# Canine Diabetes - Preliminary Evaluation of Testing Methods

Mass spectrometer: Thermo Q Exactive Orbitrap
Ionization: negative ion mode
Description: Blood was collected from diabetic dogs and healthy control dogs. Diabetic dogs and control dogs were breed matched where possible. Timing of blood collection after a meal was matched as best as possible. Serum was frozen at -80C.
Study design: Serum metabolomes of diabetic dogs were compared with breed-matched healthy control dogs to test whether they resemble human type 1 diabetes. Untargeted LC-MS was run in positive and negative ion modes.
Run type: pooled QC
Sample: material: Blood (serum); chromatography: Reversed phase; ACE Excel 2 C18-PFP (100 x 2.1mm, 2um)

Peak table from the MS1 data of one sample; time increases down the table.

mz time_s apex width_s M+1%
245.1029 547 2.4e5 2 13
235.0739 547 1.2e5 2 13
541.2651 547 1.1e5 2 38
102.9566 548 4.9e5 29 -
154.0873 549 5.0e5 2 9
345.1553 549 2.6e5 2 16
140.9862 549 1.2e5 26 -
174.0559 549 1.0e5 2 11
231.0779 549 4.0e5 2 14
411.1294 550 5.1e5 3 24
211.0184 550 1.2e5 2 -
283.0279 550 1.8e5 4 -
71.0486 550 1.6e5 1 -
203.1291 550 2.8e5 2 15
257.0121 550 2.8e5 4 11
164.0354 551 5.5e5 2 11
541.2652 551 3.7e5 1 25
212.0020 551 2.6e5 4 -
329.0999 551 1.5e5 2 -
357.0703 551 1.5e5 2 -
316.1002 551 1.3e5 2 -
615.1937 551 9.8e4 1 -
289.0821 551 7.6e5 2 10
367.0984 551 6.0e5 2 15
277.1288 551 4.8e5 2 12
547.2065 551 3.6e5 1 33
429.0690 551 2.2e5 2 18
553.2236 551 2.0e5 1 16
351.0529 551 1.7e5 2 -
241.1079 551 1.4e5 3 -
127.0401 551 1.4e5 2 -
83.0495 551 5.5e5 2 4
71.0493 551 3.1e5 1 -
331.0480 551 2.9e5 2 21
231.4902 551 1.7e5 1 -
321.0186 551 1.6e5 1 -
230.7517 551 1.5e5 1 -
81.0336 551 1.5e5 2 -
153.0921 551 5.0e5 2 11
170.8707 551 2.3e5 2 -
248.1112 551 1.8e5 2 -
172.8675 551 1.7e5 2 -
356.9964 551 1.5e5 2 -
126.8810 551 1.3e5 2 -
358.9924 551 1.2e5 1 -
319.1287 551 1.1e5 2 -
245.1393 551 4.8e5 2 17
135.9710 551 1.8e5 30 -
463.1923 551 1.8e5 1 -
275.1134 551 1.2e5 1 -
275.1306 551 1.2e5 2 -
145.0506 551 1.1e5 2 -
441.2104 552 6.2e5 1 32
189.1130 552 4.8e5 3 11
457.1754 552 3.9e5 1 -
261.0205 552 1.6e5 1 -
277.0664 552 4.4e5 2 -
339.0368 552 1.1e5 1 -
164.8356 552 3.9e5 3 -
173.1187 552 2.5e5 2 -
211.0969 552 2.0e5 2 -
272.0529 552 1.5e5 1 -
247.0524 552 1.8e5 1 -
307.0567 552 1.5e5 2 -
278.9905 552 1.1e5 1 -
245.0560 552 5.9e5 2 -
276.9936 553 2.9e5 1 -
243.1223 553 7.2e5 2 -
169.0869 553 3.2e5 3 -
71.0122 553 1.8e5 1 -
451.1042 553 1.8e5 4 -
165.0195 553 4.0e5 2 -
188.0327 554 4.6e5 1 -
94.9805 554 1.1e5 2 -
231.0875 554 2.5e5 1 -
429.1204 554 7.9e5 3 36
185.0826 554 4.2e5 2 -
226.0739 554 3.3e5 3 -
143.1081 554 1.6e5 2 -
88.9876 554 7.4e5 1 -
441.1488 554 4.1e5 3 -
303.1077 554 5.6e5 2 -
199.0979 554 2.0e5 2 -
347.1249 554 2.8e5 1 -
645.2182 554 1.9e5 3 -
276.9936 555 3.6e5 2 -
247.0522 555 2.1e5 1 -
262.0256 555 2.3e5 1 -
211.0838 555 1.2e5 1 -
225.0528 555 1.2e5 1 -
234.9744 555 1.2e5 1 -
667.1997 555 1.1e5 1 -
255.0855 555 1.6e5 1 -
287.0217 555 3.2e5 2 -
275.1038 555 2.4e5 1 -
267.0381 555 1.7e5 2 -
277.0663 555 5.8e5 2 -
339.0370 555 2.4e5 2 -
211.0974 556 4.9e5 2 11
261.0210 556 1.6e5 1 -
